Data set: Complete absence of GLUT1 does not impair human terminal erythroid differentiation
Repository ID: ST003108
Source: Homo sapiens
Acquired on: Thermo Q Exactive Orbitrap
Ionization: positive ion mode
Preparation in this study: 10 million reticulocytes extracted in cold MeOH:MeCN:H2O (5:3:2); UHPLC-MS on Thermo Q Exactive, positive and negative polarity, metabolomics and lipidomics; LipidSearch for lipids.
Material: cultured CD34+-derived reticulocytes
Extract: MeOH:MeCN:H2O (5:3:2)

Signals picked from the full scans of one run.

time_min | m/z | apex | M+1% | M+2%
0.81 | 340.0805 | 3.8e4 | - | -
0.81 | 362.0102 | 3.4e4 | - | -
0.81 | 484.1157 | 3.3e4 | - | -
0.81 | 290.0800 | 3.0e4 | - | -
0.81 | 492.1251 | 2.9e4 | - | -
0.81 | 115.0869 | 2.9e4 | - | -
0.81 | 127.0755 | 2.6e4 | - | -
0.81 | 275.5673 | 2.6e4 | - | -
0.81 | 552.1826 | 2.6e4 | - | -
0.81 | 272.0525 | 2.5e4 | - | -
0.81 | 276.1096 | 2.5e4 | - | -
0.81 | 397.9875 | 2.3e4 | - | -
0.81 | 142.0321 | 2.2e4 | - | -
0.81 | 298.5699 | 2.1e4 | - | -
0.81 | 237.2210 | 2.0e4 | - | -
0.81 | 245.0585 | 1.9e4 | - | -
0.81 | 315.0871 | 1.9e4 | - | -
0.81 | 356.9565 | 1.5e4 | - | -
0.81 | 269.5669 | 1.4e4 | - | -
0.81 | 100.0398 | 1.8e5 | - | -
0.81 | 320.0905 | 1.1e5 | - | -
0.81 | 193.9299 | 9.8e4 | - | -
0.81 | 168.0134 | 7.4e4 | - | -
0.81 | 171.0262 | 7.1e4 | - | -
0.81 | 263.0877 | 7.0e4 | - | -
0.81 | 256.0812 | 6.9e4 | - | -
0.81 | 388.1087 | 6.7e4 | 37 | -
0.81 | 396.1430 | 5.9e4 | - | -
0.81 | 87.0560 | 3.4e4 | - | -
0.81 | 142.9666 | 3.1e4 | - | -
0.81 | 118.0501 | 3.0e4 | - | -
0.81 | 366.0963 | 2.7e4 | - | -
0.81 | 203.1833 | 2.5e4 | - | -
0.81 | 251.0690 | 2.3e4 | - | -
0.81 | 158.0447 | 2.3e4 | - | -
0.81 | 215.1389 | 2.3e4 | - | -
0.81 | 121.0398 | 2.2e4 | - | -
0.81 | 158.0923 | 2.0e4 | - | -
0.81 | 133.0318 | 2.0e4 | - | -
0.81 | 97.0766 | 1.8e4 | - | -
0.81 | 170.9815 | 1.2e4 | - | -
0.82 | 131.0339 | 5.3e4 | - | -
0.82 | 174.9533 | 3.6e4 | - | -
0.83 | 154.9817 | 2.6e4 | - | -
0.83 | 230.9899 | 2.1e5 | - | -
0.83 | 144.9974 | 6.3e4 | - | -
0.83 | 358.0465 | 3.3e4 | - | -
0.83 | 337.1597 | 3.0e4 | - | -
0.83 | 226.0709 | 2.6e4 | - | -
0.83 | 99.0141 | 2.4e4 | - | -
0.83 | 144.9821 | 2.2e4 | - | -
0.83 | 191.0483 | 2.2e4 | - | -
0.83 | 342.0728 | 2.1e4 | - | -
0.83 | 126.9871 | 2.0e4 | - | -
0.83 | 171.1378 | 1.7e4 | - | -
0.83 | 453.1145 | 1.7e4 | - | -
0.83 | 113.0964 | 1.4e4 | - | -
0.84 | 149.9403 | 7.1e4 | - | -
0.84 | 410.1222 | 4.1e4 | - | -
0.84 | 68.9980 | 3.0e4 | - | -
0.84 | 235.0746 | 1.8e4 | - | -
0.84 | 211.9404 | 1.8e4 | - | -
0.84 | 131.9505 | 1.3e4 | - | -
0.84 | 151.0241 | 1.1e4 | - | -
0.85 | 219.9663 | 3.0e4 | - | -
0.85 | 172.9923 | 2.3e4 | - | -
0.85 | 187.9401 | 1.6e4 | - | -
0.85 | 462.0576 | 1.3e4 | - | -
0.86 | 175.0236 | 2.5e5 | 7 | -
0.86 | 139.0025 | 2.0e5 | 8 | -
0.86 | 193.0342 | 1.9e5 | - | -
0.86 | 147.0287 | 1.4e5 | - | -
0.86 | 157.0131 | 8.4e4 | - | -
0.86 | 187.0001 | 7.8e4 | - | -
0.86 | 446.0835 | 5.0e4 | - | -
0.86 | 291.9506 | 4.3e4 | - | -
0.86 | 282.9299 | 3.3e4 | - | -
0.86 | 329.0378 | 3.2e4 | - | -
0.86 | 277.0318 | 2.8e4 | - | -
0.86 | 281.9223 | 2.0e4 | - | -
0.86 | 143.9504 | 1.8e4 | - | -
0.86 | 154.0973 | 1.8e4 | - | -
0.86 | 238.1295 | 1.7e4 | - | -
0.86 | 235.1691 | 1.7e4 | - | -
0.86 | 232.9880 | 1.7e4 | - | -
0.86 | 558.0676 | 1.5e4 | - | -
0.86 | 238.0012 | 1.5e4 | - | -
0.86 | 103.0394 | 1.4e4 | - | -
0.86 | 161.0808 | 1.3e4 | - | -
0.86 | 344.0905 | 2.3e5 | 14 | -
0.86 | 111.0080 | 1.5e5 | - | -
0.86 | 291.0817 | 8.4e4 | - | -
0.86 | 313.0637 | 6.2e4 | - | -
0.86 | 287.9796 | 6.1e4 | - | -
0.86 | 242.9822 | 4.0e4 | - | -
0.86 | 744.0817 | 2.8e4 | - | -
0.86 | 208.1542 | 2.7e4 | - | -
0.86 | 148.9324 | 1.8e4 | - | -
0.86 | 344.9302 | 1.6e4 | - | -
0.86 | 289.9801 | 1.4e4 | - | -
